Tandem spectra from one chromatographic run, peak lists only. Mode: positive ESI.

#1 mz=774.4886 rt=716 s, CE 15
(371.2426,35)
(416.8172,21)
(426.7783,26)
(450.9380,38)
(472.9169,25)
(491.3065,21)
(494.3079,47)
(504.8060,26)
(533.3306,24)
(548.5836,20)
(556.3533,26)
(586.0361,30)
(612.3840,22)
(627.1844,39)
(627.3822,24)
(630.9819,28)
(631.4614,20)
(656.7326,21)
(658.9196,24)
(662.2738,52)
(677.3367,30)
(685.4156,22)
(723.6998,22)
(725.4395,24)
(731.2557,27)
(731.3509,43)
(734.4482,23)
(738.2941,35)
(739.9511,100)
(740.4160,31)
(744.4830,37)
(750.3054,51)
(752.2912,25)
(761.8876,34)
(762.6614,38)

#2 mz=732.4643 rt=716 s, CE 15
(122.9242,54)
(301.1998,35)
(451.9437,32)
(499.4872,53)
(530.5347,61)
(544.9960,54)
(563.4821,35)
(564.8323,41)
(576.8678,36)
(577.3558,32)
(609.5806,46)
(638.8322,32)
(641.5998,71)
(645.8827,41)
(659.9109,52)
(664.4175,53)
(675.7635,33)
(682.6633,54)
(685.1533,74)
(690.5903,47)
(695.5854,54)
(697.5226,53)
(703.1456,52)
(705.4284,100)
(711.7697,42)
(717.8378,32)
(720.4537,59)
(720.7987,75)
(721.1240,66)
(721.3090,66)
(722.4454,32)
(722.8680,51)
(723.3049,49)
(723.8533,87)
(727.8715,36)
(732.4672,42)

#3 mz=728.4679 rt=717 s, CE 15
(133.0833,24)
(227.1192,33)
(344.9879,22)
(455.2947,26)
(500.5590,39)
(527.5578,24)
(533.0154,25)
(535.3230,25)
(553.5663,34)
(554.3405,33)
(559.3315,26)
(562.8442,24)
(572.6785,28)
(578.5906,33)
(626.4883,43)
(645.8945,50)
(649.4055,44)
(664.9767,24)
(665.7772,34)
(679.7448,25)
(693.6833,32)
(694.4277,70)
(695.4488,33)
(696.8279,43)
(699.2363,23)
(699.6200,26)
(700.0566,27)
(706.7728,94)
(715.0281,38)
(716.6087,41)
(717.3900,27)
(717.8608,28)
(724.4479,27)
(726.4711,26)
(728.4642,100)

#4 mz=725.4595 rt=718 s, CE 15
(103.0749,41)
(133.0843,48)
(169.0877,34)
(253.1546,44)
(417.2353,60)
(417.2560,52)
(444.7805,29)
(481.8083,49)
(483.7870,41)
(501.3353,29)
(510.3188,58)
(513.3067,52)
(518.3396,39)
(545.8108,64)
(547.1140,59)
(547.3429,40)
(548.9354,33)
(554.8513,50)
(599.1089,31)
(611.7028,32)
(622.1865,52)
(624.7390,41)
(636.6934,32)
(666.5535,43)
(672.5955,34)
(681.2621,34)
(694.4390,30)
(699.4591,57)
(702.6646,100)
(703.2935,34)
(704.2747,49)
(707.4291,87)
(709.9307,45)
(716.2866,59)
(719.7710,55)
(723.9481,41)

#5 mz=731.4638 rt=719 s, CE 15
(314.7809,35)
(436.2848,31)
(479.2926,37)
(555.8358,51)
(566.0892,31)
(578.9549,37)
(591.3772,100)
(591.6907,30)
(595.2993,71)
(641.1735,34)
(645.1566,69)
(649.9291,37)
(654.9011,48)
(659.7949,41)
(668.1630,40)
(668.8033,40)
(669.8351,41)
(671.2079,63)
(680.4048,60)
(683.2021,66)
(684.2936,50)
(687.8461,41)
(691.5785,35)
(698.8403,43)
(701.7193,32)
(705.4836,39)
(713.3030,44)
(717.4658,65)
(719.8546,32)
(721.1074,31)
(723.4754,37)
(724.2871,53)
(725.4543,31)
(727.4583,37)
(729.6613,44)

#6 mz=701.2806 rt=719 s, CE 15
(73.0648,35)
(278.8350,33)
(419.7372,36)
(426.9156,38)
(428.3144,33)
(455.9435,35)
(468.7712,42)
(481.2762,38)
(494.1989,33)
(495.3248,35)
(509.9690,40)
(511.8129,81)
(549.0955,37)
(567.3581,35)
(577.7079,50)
(588.0325,31)
(602.3778,38)
(633.1356,47)
(635.9897,83)
(639.6508,38)
(646.2535,38)
(662.0099,48)
(664.1032,40)
(667.7819,100)
(671.0038,32)
(672.9136,55)
(673.6652,44)
(683.9294,81)
(685.6229,50)
(687.8484,69)
(691.0486,45)
(691.2615,37)
(691.4210,61)
(692.2991,87)
(694.4217,39)
(696.2808,96)

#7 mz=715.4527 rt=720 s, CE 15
(221.1411,28)
(341.2327,31)
(434.5251,40)
(471.8770,24)
(481.7993,39)
(486.3707,29)
(487.2449,23)
(506.2111,22)
(532.8361,26)
(534.3427,32)
(561.8661,40)
(577.8580,22)
(598.3624,30)
(602.0388,36)
(609.6421,22)
(612.3784,37)
(613.8845,24)
(622.3812,25)
(631.6383,39)
(632.7275,29)
(637.3880,21)
(641.8046,45)
(676.8711,21)
(691.0337,45)
(691.5630,41)
(691.5967,53)
(698.7722,23)
(699.6494,35)
(699.7942,41)
(703.4291,22)
(704.9266,52)
(713.7101,35)
(713.9459,35)
(715.4521,100)

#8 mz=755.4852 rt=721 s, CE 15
(184.0735,100)
(382.2274,25)
(389.8487,40)
(529.4674,26)
(548.3428,17)
(571.3491,17)
(577.3559,18)
(583.0255,21)
(586.5190,19)
(589.4036,22)
(594.2162,25)
(603.2335,45)
(607.0576,16)
(622.8558,37)
(626.3917,16)
(640.7720,19)
(655.1951,22)
(661.6129,24)
(666.0540,21)
(669.0955,21)
(676.6784,31)
(678.4635,31)
(692.5804,34)
(699.9470,26)
(701.0954,17)
(702.5662,28)
(708.1384,21)
(721.0003,28)
(723.6817,21)
(724.2815,17)
(730.7948,18)
(736.2941,40)
(743.2309,17)
(745.4587,34)
(746.8953,21)
(755.4812,53)

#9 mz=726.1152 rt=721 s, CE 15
(89.0596,47)
(199.0940,44)
(387.2382,61)
(396.9983,49)
(421.0050,84)
(428.9455,37)
(451.9374,95)
(460.8003,50)
(476.8036,89)
(528.6620,71)
(547.9744,61)
(549.3294,35)
(557.0162,48)
(573.0264,52)
(585.1068,77)
(591.3675,35)
(621.0649,63)
(631.7214,59)
(636.4011,52)
(638.3708,73)
(644.4034,75)
(646.1523,89)
(663.8790,37)
(668.1664,100)
(672.9017,38)
(685.8211,93)
(688.7604,71)
(696.2833,42)
(696.9391,52)
(697.9302,50)
(709.6104,38)
(716.4503,56)
(716.4680,75)
(716.6029,36)
(718.1829,38)
(723.1348,40)

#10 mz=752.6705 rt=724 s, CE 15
(210.9617,22)
(287.1529,23)
(349.1983,26)
(363.2599,25)
(380.8806,26)
(408.8555,31)
(413.7096,22)
(417.6787,22)
(427.3021,31)
(490.3118,59)
(527.6062,36)
(540.5830,31)
(549.1392,22)
(570.3354,27)
(594.7933,48)
(595.1249,22)
(641.1350,36)
(646.3817,31)
(650.0478,38)
(668.6171,100)
(668.7995,45)
(707.2841,48)
(712.0175,28)
(723.6230,26)
(732.0655,59)
(733.1194,29)
(737.1904,33)
(738.5820,47)
(740.8563,56)
(741.1299,37)
(742.8070,27)
(744.9526,61)
(747.8008,28)
(748.3956,42)
(749.1964,30)
(749.2748,52)

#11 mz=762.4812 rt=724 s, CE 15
(103.0735,36)
(248.1598,40)
(509.2999,49)
(519.5598,86)
(542.2928,35)
(549.0035,48)
(563.5375,41)
(581.5515,54)
(582.0096,44)
(582.3111,44)
(596.0356,35)
(621.4171,37)
(627.5359,52)
(639.1473,38)
(642.1263,39)
(642.5229,45)
(642.5955,47)
(651.4079,45)
(670.9308,46)
(685.7330,66)
(703.4504,37)
(707.6912,100)
(723.1995,36)
(724.2808,82)
(729.6294,36)
(732.7999,36)
(733.4279,48)
(735.8342,47)
(737.6962,47)
(737.8611,43)
(740.9453,36)
(743.4629,77)
(744.4709,64)
(756.4518,44)
(762.4874,53)

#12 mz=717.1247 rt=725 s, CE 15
(89.0611,35)
(103.0771,34)
(152.1685,41)
(164.1066,35)
(200.1399,49)
(337.1966,36)
(343.2276,34)
(392.9463,40)
(404.2776,34)
(427.2570,43)
(432.5089,51)
(501.5813,42)
(553.4781,52)
(573.3336,35)
(587.1387,76)
(591.3622,35)
(606.7026,44)
(621.3359,52)
(638.3933,50)
(640.3901,46)
(650.4608,41)
(653.0635,35)
(660.4084,40)
(665.4282,56)
(666.4150,70)
(670.8060,36)
(675.2184,40)
(689.1139,37)
(692.7014,45)
(694.1820,52)
(694.4678,100)
(701.1564,43)
(706.2789,81)
(710.4971,44)
(711.6618,47)
(711.8127,54)

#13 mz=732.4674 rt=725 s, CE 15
(182.2339,42)
(307.7969,52)
(363.8802,35)
(375.2304,32)
(385.7862,41)
(406.9188,34)
(432.2632,34)
(459.2959,46)
(498.3003,37)
(505.7051,46)
(505.8029,44)
(512.7878,61)
(532.8554,38)
(555.2086,38)
(557.1877,40)
(602.1119,34)
(617.1305,46)
(624.3768,77)
(637.3733,33)
(648.1102,54)
(675.9028,43)
(678.0370,66)
(679.9888,34)
(690.4194,83)
(697.4375,64)
(705.4311,86)
(707.9946,53)
(711.3852,44)
(714.4485,57)
(714.9733,56)
(720.2711,44)
(720.6512,82)
(720.7851,50)
(721.8910,100)
(723.4407,40)
(732.4614,79)

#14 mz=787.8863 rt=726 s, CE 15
(339.3283,48)
(380.2311,76)
(415.2687,44)
(460.2839,56)
(471.2874,55)
(489.8970,64)
(507.1685,44)
(520.3081,90)
(539.3447,71)
(562.0317,79)
(564.3643,75)
(570.8609,45)
(600.1259,50)
(605.3754,58)
(608.7478,89)
(616.3640,60)
(639.0600,57)
(642.6517,46)
(651.0388,67)
(657.7794,65)
(670.1603,38)
(689.7416,41)
(695.0214,52)
(726.7835,38)
(730.3112,40)
(737.4503,42)
(750.0695,80)
(753.0225,66)
(753.1586,40)
(755.6754,40)
(760.1470,70)
(761.9009,75)
(771.5975,46)
(776.4724,100)
(776.6801,62)
(776.9930,46)

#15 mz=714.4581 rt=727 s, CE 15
(129.0681,36)
(306.9103,35)
(359.2036,48)
(443.4848,33)
(489.8876,36)
(498.0425,54)
(512.3075,56)
(514.3226,68)
(550.3433,38)
(599.0888,58)
(616.1318,34)
(616.4075,35)
(621.9805,100)
(624.8516,38)
(643.6915,43)
(651.3922,39)
(660.1213,44)
(671.3455,33)
(678.5729,40)
(684.4606,36)
(685.4379,32)
(687.2124,43)
(687.3699,43)
(696.1287,46)
(697.6783,43)
(697.8922,40)
(699.2682,42)
(699.4187,37)
(701.0102,36)
(703.4310,34)
(704.0368,54)
(704.9668,72)
(705.5203,37)
(709.6191,34)
(710.4245,43)
(710.4611,32)

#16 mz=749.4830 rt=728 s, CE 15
(65.9751,18)
(133.0843,24)
(172.1100,22)
(224.1383,16)
(273.8482,15)
(313.0957,27)
(396.8727,23)
(398.2278,22)
(406.8570,18)
(411.7562,35)
(424.2689,16)
(441.7710,17)
(530.1545,21)
(534.9811,18)
(547.8493,15)
(568.0321,18)
(591.3701,17)
(612.6982,18)
(643.9890,17)
(673.7267,17)
(678.3270,25)
(688.0729,28)
(690.1135,21)
(705.6941,17)
(713.1897,19)
(720.4407,16)
(726.7034,15)
(730.2383,25)
(731.8397,21)
(732.3146,20)
(735.6285,28)
(742.3224,21)
(742.7434,17)
(746.8293,16)
(747.8082,15)
(749.4802,100)

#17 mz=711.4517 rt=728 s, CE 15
(105.1047,34)
(229.8112,30)
(376.9666,22)
(389.2145,17)
(402.9046,30)
(435.7601,22)
(453.2958,28)
(455.7909,19)
(477.2614,20)
(479.9550,21)
(482.0463,100)
(482.3036,28)
(484.7775,27)
(488.8194,22)
(489.9740,18)
(524.3224,20)
(527.3136,23)
(534.0768,27)
(536.0797,24)
(544.5974,22)
(561.8537,33)
(574.3791,18)
(626.4122,26)
(639.3521,17)
(653.2049,53)
(654.4070,22)
(666.2939,17)
(672.0588,26)
(676.8975,21)
(680.4023,21)
(683.4200,23)
(699.2670,54)
(699.4474,24)
(700.4382,22)
(706.7892,64)
(711.4487,97)

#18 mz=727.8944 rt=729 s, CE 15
(164.1092,35)
(420.2810,36)
(457.3073,43)
(484.3018,49)
(506.7818,65)
(521.3348,32)
(523.3149,36)
(531.5452,61)
(545.3301,41)
(549.5274,40)
(552.8345,35)
(553.6688,83)
(554.8506,33)
(571.9289,47)
(577.1108,52)
(583.6893,32)
(593.8911,52)
(608.5957,93)
(614.1219,37)
(621.1336,38)
(626.1235,43)
(630.5924,45)
(631.3900,39)
(635.3867,34)
(640.4379,39)
(644.3821,42)
(656.0742,40)
(662.1608,95)
(669.4208,58)
(685.4267,67)
(689.9100,39)
(698.4272,35)
(709.2921,61)
(710.3796,35)
(711.9432,53)
(716.6262,100)

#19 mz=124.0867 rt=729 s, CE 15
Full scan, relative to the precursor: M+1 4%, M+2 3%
(83.0613,46)
(124.0854,87)
(124.0897,100)

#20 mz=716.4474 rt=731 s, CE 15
(137.0935,42)
(176.0849,43)
(433.2728,82)
(454.2577,53)
(485.7933,60)
(488.3030,61)
(515.1243,50)
(533.3288,58)
(545.8638,45)
(573.3511,59)
(585.3469,44)
(592.9355,100)
(602.3771,51)
(603.8248,55)
(608.7755,47)
(614.2463,47)
(614.9310,58)
(615.6183,69)
(619.3708,73)
(622.0000,64)
(635.5971,51)
(636.4044,44)
(640.8150,67)
(668.4050,45)
(671.0722,48)
(674.6044,45)
(675.1887,53)
(677.5942,77)
(680.2554,46)
(693.6123,43)
(699.9504,77)
(702.0968,42)
(706.4514,69)
(706.6177,80)
(714.8060,47)
(716.4548,57)

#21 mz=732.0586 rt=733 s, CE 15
(101.0575,62)
(267.1779,49)
(324.2170,48)
(335.2073,61)
(388.7473,67)
(401.2523,56)
(437.7924,81)
(471.7740,66)
(481.7624,56)
(483.2727,60)
(487.0529,51)
(507.9960,55)
(514.3064,60)
(543.6143,95)
(545.3074,71)
(553.0082,93)
(562.3404,69)
(564.1030,98)
(573.5473,96)
(593.3581,62)
(594.0494,100)
(601.3687,58)
(653.4078,54)
(668.0857,54)
(669.3438,52)
(675.7407,56)
(690.4250,66)
(702.2570,61)
(705.1058,60)
(706.8190,85)
(714.0950,60)
(714.4641,59)
(721.1235,84)
(722.4605,54)
(724.0327,56)
(730.0032,98)

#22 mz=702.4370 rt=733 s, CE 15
(74.9700,27)
(90.9756,39)
(186.1209,40)
(299.1456,38)
(302.7816,73)
(315.1826,36)
(386.0376,39)
(413.0387,39)
(418.2472,28)
(419.2355,30)
(454.2790,34)
(462.3593,38)
(491.2816,58)
(493.9771,36)
(540.6782,53)
(546.8631,31)
(559.3383,27)
(568.3434,36)
(583.6906,71)
(598.3992,41)
(600.4311,33)
(601.8690,29)
(603.5679,47)
(605.8804,28)
(613.3958,70)
(613.8830,45)
(635.9990,41)
(656.4044,76)
(671.0827,46)
(680.7589,47)
(683.1590,100)
(683.3696,30)
(684.9278,31)
(685.4331,36)
(694.4451,37)
(702.4446,50)

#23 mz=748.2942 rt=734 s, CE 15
(106.9519,34)
(133.0869,30)
(158.0879,45)
(272.1557,35)
(357.7260,54)
(453.4969,42)
(454.2836,34)
(481.3095,35)
(483.4798,33)
(483.8062,39)
(487.7252,100)
(522.5213,71)
(523.3285,63)
(544.2716,32)
(544.8978,41)
(547.6812,36)
(548.3278,44)
(550.3141,38)
(554.6246,42)
(562.3591,45)
(570.3518,31)
(594.7732,99)
(605.3971,46)
(620.3995,41)
(640.3773,33)
(640.6516,64)
(658.1859,35)
(660.7673,92)
(666.9579,52)
(670.7310,41)
(673.4158,46)
(681.0814,42)
(699.7482,35)
(707.3010,51)
(740.6301,79)
(743.5352,37)

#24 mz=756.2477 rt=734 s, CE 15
(159.1339,14)
(177.1150,13)
(180.1053,24)
(184.0739,100)
(186.1251,13)
(191.1256,21)
(438.2640,14)
(451.8959,13)
(452.1675,13)
(470.4249,14)
(471.2649,27)
(474.8192,26)
(475.6874,38)
(478.7958,17)
(480.3040,18)
(489.2921,46)
(500.9932,25)
(543.5247,38)
(591.6158,20)
(613.0388,26)
(614.8961,13)
(615.5685,38)
(621.0409,14)
(648.0009,26)
(650.9171,15)
(696.7609,18)
(702.6838,18)
(715.7139,18)
(717.4662,32)
(727.4572,19)
(728.0444,18)
(735.0614,26)
(738.8065,42)
(748.1465,19)
(748.8129,14)
(756.2437,52)

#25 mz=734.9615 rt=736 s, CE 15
(115.8486,27)
(157.1017,30)
(305.8331,21)
(362.3932,21)
(404.0419,22)
(411.0511,30)
(438.5207,23)
(439.7692,24)
(470.2865,25)
(479.7238,49)
(494.9662,28)
(505.3067,28)
(513.9865,22)
(561.8729,23)
(569.5005,24)
(593.1221,25)
(601.2368,26)
(639.8463,22)
(652.1552,27)
(660.0434,23)
(670.3983,23)
(694.4219,31)
(699.4548,32)
(700.2933,100)
(714.3226,54)
(717.4335,35)
(717.6511,45)
(717.9603,24)
(720.1779,24)
(723.4615,25)
(723.9570,26)
(724.0344,22)
(725.9382,24)
(728.1414,22)
(730.4412,23)
(733.0865,32)

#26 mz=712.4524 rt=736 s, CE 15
(172.1628,41)
(285.1731,42)
(349.7334,36)
(349.8721,34)
(352.0785,52)
(427.2498,74)
(438.2820,48)
(447.2655,32)
(495.8013,38)
(524.6379,54)
(538.6538,40)
(540.0990,45)
(552.1307,80)
(561.5746,41)
(573.8286,32)
(585.8525,34)
(610.1460,35)
(613.6343,34)
(621.3671,59)
(632.7784,33)
(642.4404,41)
(657.4128,38)
(664.9072,38)
(671.4055,44)
(677.6035,54)
(685.6898,64)
(689.4376,45)
(690.1054,33)
(691.3741,100)
(694.4493,91)
(699.4586,55)
(701.9473,35)
(705.6953,100)
(706.4262,73)
(708.4447,35)
(712.4547,95)

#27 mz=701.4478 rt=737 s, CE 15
(133.0846,25)
(192.1356,36)
(218.8642,30)
(226.9519,34)
(340.9831,22)
(350.2181,23)
(373.7385,51)
(414.4879,43)
(425.2217,40)
(482.5525,72)
(488.2353,40)
(493.3215,35)
(494.8315,31)
(503.8271,32)
(512.5148,35)
(512.8125,28)
(518.6537,28)
(549.0933,26)
(560.6943,20)
(567.0311,23)
(585.8698,20)
(597.6879,33)
(609.3862,24)
(619.7867,35)
(620.9319,30)
(644.7892,51)
(679.4089,20)
(680.9628,38)
(681.4180,49)
(684.8156,24)
(687.4232,37)
(690.9154,62)
(691.9247,33)
(692.0233,34)
(692.2692,100)
(701.4453,72)

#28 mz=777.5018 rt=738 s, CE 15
(267.8294,34)
(421.7498,42)
(453.7702,37)
(482.7907,60)
(494.2867,34)
(557.1880,86)
(592.3579,35)
(597.4948,40)
(634.1281,57)
(649.4293,32)
(650.4438,59)
(673.4254,76)
(683.4485,34)
(684.1683,53)
(689.9363,54)
(693.4459,39)
(697.1776,77)
(705.1866,58)
(707.0049,34)
(719.1442,34)
(721.4574,31)
(722.2757,40)
(725.9528,77)
(740.9803,31)
(752.2261,47)
(752.2934,56)
(755.6639,35)
(755.7183,45)
(758.7256,100)
(760.4802,31)
(761.1788,54)
(762.4503,44)
(767.4854,37)
(774.4700,44)
(775.6022,34)
(777.5023,88)

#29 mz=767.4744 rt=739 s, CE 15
(81.1031,45)
(115.9419,56)
(258.8941,48)
(345.8896,50)
(415.4452,43)
(417.2430,45)
(420.7578,45)
(461.7411,59)
(467.6830,58)
(484.2833,76)
(499.3372,45)
(516.0647,82)
(519.9990,53)
(524.5172,72)
(585.8524,52)
(599.5089,86)
(606.5731,46)
(610.4887,45)
(623.5831,53)
(628.1912,52)
(629.0073,59)
(652.5587,43)
(668.7216,86)
(685.4158,92)
(696.3237,63)
(701.0164,92)
(713.8736,82)
(714.6404,50)
(745.8734,50)
(746.5954,95)
(749.2784,50)
(756.0712,63)
(757.4733,100)
(758.7338,55)
(760.8485,75)
(765.4670,45)

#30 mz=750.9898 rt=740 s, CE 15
(122.0629,51)
(155.8683,55)
(311.8208,49)
(317.1846,49)
(343.2121,70)
(370.7136,100)
(448.6950,52)
(450.7550,47)
(459.9611,47)
(460.4393,51)
(465.2871,48)
(482.7867,43)
(493.0325,43)
(516.3350,48)
(522.0737,45)
(522.3310,55)
(548.6066,46)
(549.6436,59)
(557.2635,51)
(570.5552,50)
(594.1257,67)
(596.6890,57)
(606.0266,63)
(636.8866,49)
(641.1633,45)
(646.7279,53)
(670.7475,48)
(674.7188,72)
(676.2794,68)
(678.9202,55)
(721.2224,47)
(724.6432,93)
(726.0772,72)
(728.1210,53)
(729.4519,49)
(739.8948,83)

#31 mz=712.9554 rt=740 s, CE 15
(140.0712,39)
(381.2078,25)
(394.2466,23)
(397.9712,22)
(453.2702,26)
(466.7678,26)
(479.9799,21)
(510.8059,26)
(527.2197,25)
(532.3356,22)
(536.6694,39)
(567.3315,22)
(579.9713,35)
(603.7941,21)
(611.5079,41)
(611.9245,28)
(646.4101,41)
(651.3648,20)
(653.4149,32)
(660.1230,20)
(672.0664,27)
(681.4137,21)
(681.8340,100)
(685.7602,34)
(688.5590,23)
(689.4098,36)
(689.8256,25)
(690.1794,23)
(693.7193,63)
(694.3010,23)
(700.4244,37)
(700.5546,21)
(700.7137,40)
(701.4412,28)
(709.0942,36)
(711.2388,34)

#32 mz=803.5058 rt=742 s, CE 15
(133.0829,29)
(159.1340,34)
(184.0736,46)
(242.9266,48)
(317.7691,28)
(380.7267,34)
(396.2319,27)
(403.2281,38)
(449.2069,28)
(450.9328,35)
(461.5172,40)
(483.7997,32)
(522.3434,40)
(527.3250,31)
(538.9872,29)
(543.0058,40)
(587.5590,31)
(596.8154,28)
(604.1109,28)
(609.5505,37)
(611.4243,36)
(612.9259,27)
(649.1414,37)
(651.0356,39)
(679.4149,50)
(694.6351,40)
(738.4580,40)
(739.9283,52)
(756.7675,27)
(769.8914,37)
(775.9343,29)
(782.6097,42)
(785.5736,53)
(790.4949,55)
(793.6685,49)
(803.5032,100)

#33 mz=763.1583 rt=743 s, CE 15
(131.1039,28)
(176.0818,25)
(274.1759,38)
(313.7260,26)
(317.1631,37)
(321.2262,33)
(334.8080,45)
(382.8281,69)
(446.2845,53)
(504.7785,26)
(508.9775,51)
(532.5682,37)
(550.0948,28)
(570.4503,39)
(570.6570,34)
(571.3222,32)
(584.6658,27)
(625.7338,42)
(630.5292,31)
(632.7580,34)
(649.7098,32)
(650.6550,28)
(652.8815,50)
(668.4472,58)
(683.8347,40)
(687.3278,100)
(696.4177,28)
(710.4319,45)
(712.8340,31)
(717.6536,69)
(725.4369,43)
(728.6489,64)
(741.1415,27)
(752.3098,48)
(755.7424,53)
(763.1696,65)

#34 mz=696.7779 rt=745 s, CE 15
(143.0150,17)
(271.1445,15)
(311.2906,15)
(312.3001,17)
(337.0495,17)
(400.3753,24)
(412.0364,19)
(417.7603,20)
(418.2742,16)
(424.2467,28)
(483.3034,19)
(495.5484,15)
(521.6741,15)
(524.3352,15)
(529.4727,26)
(535.6511,18)
(538.3253,22)
(548.0197,17)
(552.6578,15)
(571.9755,17)
(582.8739,15)
(592.8375,17)
(600.2078,15)
(633.4221,20)
(638.8517,15)
(638.9857,21)
(641.7881,21)
(648.3159,22)
(658.0349,30)
(658.8928,15)
(673.6580,20)
(675.1034,19)
(680.6824,23)
(692.3399,19)
(694.9371,32)
(696.7795,100)

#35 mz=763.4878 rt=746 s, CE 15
(122.9240,25)
(342.2169,25)
(379.2350,29)
(383.9075,42)
(430.7527,57)
(459.2658,46)
(492.5681,24)
(498.0461,29)
(504.3015,39)
(526.3320,26)
(526.8282,37)
(558.5335,83)
(579.9561,48)
(585.5878,37)
(599.6282,29)
(607.7258,31)
(612.9787,43)
(613.1652,49)
(641.0079,34)
(645.4035,29)
(660.3779,48)
(675.4645,27)
(679.4773,31)
(688.4025,88)
(690.4374,40)
(697.9413,40)
(711.4547,70)
(711.8423,37)
(712.4196,32)
(721.7722,27)
(738.9443,32)
(746.5004,27)
(750.5373,49)
(752.3513,31)
(756.9837,52)
(761.8939,100)

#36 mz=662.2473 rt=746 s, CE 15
(50.9881,27)
(79.0116,36)
(89.0612,31)
(169.0847,27)
(321.2356,37)
(360.0109,27)
(422.4152,44)
(431.2642,26)
(453.2667,47)
(468.2720,39)
(468.7811,39)
(469.5212,69)
(476.3609,43)
(477.2891,100)
(493.3216,74)
(522.1285,29)
(539.5963,31)
(548.6738,58)
(553.8535,53)
(557.8390,54)
(566.4663,25)
(570.8853,45)
(574.3937,48)
(577.6029,84)
(590.0522,25)
(605.1841,33)
(609.9486,33)
(611.3945,29)
(614.8838,37)
(619.0491,98)
(632.4653,39)
(637.8907,30)
(642.7299,52)
(642.9072,46)
(652.7392,61)
(656.0966,82)

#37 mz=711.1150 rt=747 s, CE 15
(92.8824,39)
(98.0521,37)
(103.0764,39)
(229.2802,79)
(285.8018,32)
(315.3619,31)
(327.7274,39)
(339.3181,31)
(340.6686,33)
(357.3145,31)
(401.2794,52)
(402.2656,50)
(412.2378,38)
(450.8728,34)
(471.5502,45)
(504.8200,36)
(521.3939,46)
(538.0541,100)
(548.8102,37)
(559.0189,74)
(594.7946,39)
(597.8851,38)
(601.1594,33)
(615.1236,30)
(629.3730,32)
(640.2189,36)
(651.6265,32)
(671.4138,34)
(674.9117,40)
(679.2322,53)
(688.1874,84)
(689.4263,49)
(702.9155,40)
(703.2991,64)
(706.7939,39)
(711.1169,43)

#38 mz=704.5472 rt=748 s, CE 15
(103.0732,30)
(133.0870,38)
(143.8744,36)
(158.9658,34)
(319.9913,40)
(329.1596,27)
(335.8747,40)
(358.0388,42)
(358.2152,41)
(378.9068,48)
(417.2645,56)
(488.7025,100)
(490.9227,30)
(493.3103,58)
(512.2956,29)
(543.8284,40)
(555.0867,38)
(588.0805,28)
(608.6957,34)
(619.0546,27)
(620.6382,54)
(622.9266,32)
(630.8766,45)
(644.6317,78)
(646.2601,71)
(648.4053,55)
(650.5305,29)
(655.6823,38)
(682.0840,67)
(683.2061,39)
(692.5545,28)
(694.1053,82)
(694.1659,82)
(696.0933,34)
(702.9516,94)
(704.5499,34)

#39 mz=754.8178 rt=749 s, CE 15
(51.9689,69)
(147.9807,49)
(194.1256,39)
(272.2996,43)
(343.2203,43)
(374.2167,41)
(457.2791,56)
(459.2843,82)
(480.2923,95)
(506.2875,55)
(523.3252,38)
(533.3091,49)
(544.1039,76)
(569.2846,47)
(580.1830,50)
(583.5693,69)
(615.8830,38)
(633.1488,73)
(649.4047,39)
(661.3932,45)
(668.6679,73)
(683.3652,47)
(694.4373,48)
(699.8370,48)
(704.3493,50)
(704.4271,73)
(707.4220,100)
(729.3959,49)
(731.4621,38)
(738.7137,66)
(741.2542,42)
(744.4667,38)
(745.1334,45)
(746.6821,53)
(746.9811,45)
(747.9878,54)

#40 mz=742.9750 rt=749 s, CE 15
(380.2257,24)
(432.2647,26)
(439.2858,31)
(453.8973,27)
(469.9551,26)
(485.2879,32)
(501.1201,36)
(504.3133,50)
(508.9180,100)
(512.0692,67)
(534.0359,82)
(536.8259,27)
(537.3217,84)
(537.5785,28)
(548.3274,45)
(557.2136,26)
(559.2042,38)
(589.8188,36)
(599.7194,27)
(611.0491,31)
(635.3988,30)
(636.9619,26)
(637.9185,28)
(642.9197,37)
(666.8776,26)
(687.0754,26)
(695.7442,24)
(700.4304,30)
(705.6515,34)
(715.8453,36)
(721.7810,58)
(727.6882,73)
(734.3722,26)
(736.2056,28)
(739.3709,30)
(740.4423,40)

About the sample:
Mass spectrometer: Waters SYNAPT G2-S
